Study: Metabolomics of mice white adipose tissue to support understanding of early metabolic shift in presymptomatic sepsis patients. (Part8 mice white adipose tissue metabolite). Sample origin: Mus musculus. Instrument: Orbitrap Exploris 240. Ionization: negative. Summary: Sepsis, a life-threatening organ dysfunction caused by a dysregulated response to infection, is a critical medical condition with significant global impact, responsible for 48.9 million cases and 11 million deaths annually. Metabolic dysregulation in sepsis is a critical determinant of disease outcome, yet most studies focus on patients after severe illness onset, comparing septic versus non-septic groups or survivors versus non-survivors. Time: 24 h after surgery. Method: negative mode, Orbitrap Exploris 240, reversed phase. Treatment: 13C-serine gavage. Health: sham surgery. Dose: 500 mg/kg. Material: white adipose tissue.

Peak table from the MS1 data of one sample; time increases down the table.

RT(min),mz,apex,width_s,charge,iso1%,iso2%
4.06,187.861,7.7e4,8,-,-,-
4.06,343.031,6.0e4,7,-,-,-
4.08,132.868,3.9e5,22,-,-,-
4.08,134.865,3.5e5,22,-,-,-
4.08,136.863,1.3e5,22,-,-,-
4.08,326.830,6.4e4,22,-,-,-
4.09,219.845,1.3e5,6,-,-,-
4.09,221.842,8.7e4,6,-,-,-
4.09,300.945,5.4e4,7,-,-,-
4.10,143.884,7.2e4,5,-,-,-
4.12,116.929,2.3e5,31,-,-,-
4.12,163.941,2.2e5,101,-,-,-
4.12,100.934,2.0e5,4,-,-,-
4.12,123.902,2.0e5,22,-,-,-
4.12,129.936,1.9e5,4,-,-,-
4.12,199.899,1.8e5,6,-,-,-
4.12,219.863,1.8e5,6,-,-,-
4.12,179.936,1.6e5,100,-,-,-
4.12,153.913,1.6e5,6,-,-,-
4.12,233.931,1.6e5,144,-,-,-
4.12,187.874,1.6e5,6,-,-,-
4.12,161.850,1.6e5,6,-,-,-
4.12,163.847,1.5e5,6,-,-,-
4.12,223.902,1.4e5,6,-,-,-
4.12,209.834,1.3e5,6,-,-,-
4.12,238.875,1.1e5,5,-,-,-
4.12,189.871,1.1e5,5,-,-,-
4.12,213.873,9.8e4,6,-,-,-
4.12,248.904,9.3e4,6,-,-,-
4.12,293.885,9.1e4,5,-,-,-
4.12,123.878,8.8e4,6,-,-,-
4.12,173.926,8.7e4,4,-,-,-
4.12,275.919,8.7e4,5,-,-,-
4.12,252.916,8.5e4,5,-,-,-
4.12,144.923,8.4e4,4,-,-,-
4.12,303.914,8.2e4,5,-,-,-
4.12,265.890,8.1e4,5,-,-,-
4.12,656.715,8.0e4,5,1,30,-
4.12,242.887,7.5e4,5,-,-,-
4.12,169.907,6.0e4,6,-,-,-
4.12,220.909,6.0e4,6,-,-,-
4.12,85.947,5.9e4,6,-,-,-
4.12,352.853,5.8e4,6,-,-,-
4.12,145.881,5.3e4,4,-,-,-
4.12,165.844,5.2e4,6,-,-,-
4.13,133.907,1.2e5,6,-,-,-
4.13,91.912,7.9e4,9,-,-,-
4.13,141.912,6.4e4,99,-,-,-
4.13,195.811,5.8e4,7,-,-,-
4.14,170.833,5.2e4,9,-,-,-
4.15,102.949,3.0e5,7,-,-,-
4.15,101.941,1.8e5,112,-,-,-
4.15,213.918,6.0e4,9,-,-,-
4.16,264.981,3.8e5,7,-,-,-
4.16,166.051,2.7e5,6,1,8,-
4.16,143.935,1.7e5,25,-,-,-
4.16,370.162,1.5e5,5,1,14,-
4.16,596.882,1.5e5,7,1,34,-
4.16,389.003,1.4e5,7,-,-,-
4.16,158.908,7.3e4,18,-,-,-
4.16,292.000,6.5e4,7,-,-,-
4.18,266.978,1.3e5,6,-,-,-
4.18,373.076,8.8e4,5,-,-,-
4.18,416.167,8.4e4,5,-,-,-
4.18,229.025,7.6e4,5,-,-,-
4.18,523.032,7.1e4,5,-,-,-
4.18,130.087,6.9e4,5,-,-,-
4.18,343.210,6.3e4,3,-,-,-
4.18,299.007,6.3e4,6,-,-,-
4.18,508.184,5.1e4,4,-,-,-
4.18,314.094,5.1e4,4,-,-,-
4.19,433.948,3.5e5,6,1,24,-
4.19,350.070,3.4e5,5,1,17,33
4.19,358.103,2.9e5,5,1,17,-
4.19,428.086,2.8e5,6,1,23,-
4.19,284.025,2.8e5,5,1,10,8
4.19,220.991,2.8e5,5,-,-,-
4.19,852.300,1.5e5,3,1,46,-
4.19,404.109,1.3e5,4,1,17,-
4.19,681.971,1.2e5,5,1,40,-
4.19,254.952,1.2e5,7,-,-,-
4.19,576.283,1.1e5,3,1,30,-
4.19,559.181,1.1e5,5,1,23,-
4.19,103.920,1.1e5,8,-,-,-
4.19,306.080,1.0e5,5,-,-,-
4.19,377.151,9.9e4,5,1,22,-
4.19,89.941,9.8e4,5,-,-,-
4.19,363.107,9.6e4,4,-,-,-
4.19,608.122,9.3e4,4,1,34,-
4.19,387.943,9.0e4,5,1,16,-
4.19,222.988,8.4e4,5,-,-,-
4.19,87.925,7.6e4,6,-,-,-
4.19,464.063,7.1e4,6,-,-,-
4.19,519.038,6.3e4,4,-,-,-
4.19,314.114,5.8e4,4,-,-,-
4.19,481.165,5.3e4,3,-,-,-
4.19,213.010,5.1e4,4,-,-,-
4.20,321.015,2.9e5,6,1,12,-
4.20,273.015,1.4e5,6,-,-,-
4.20,421.948,1.1e5,6,-,-,-
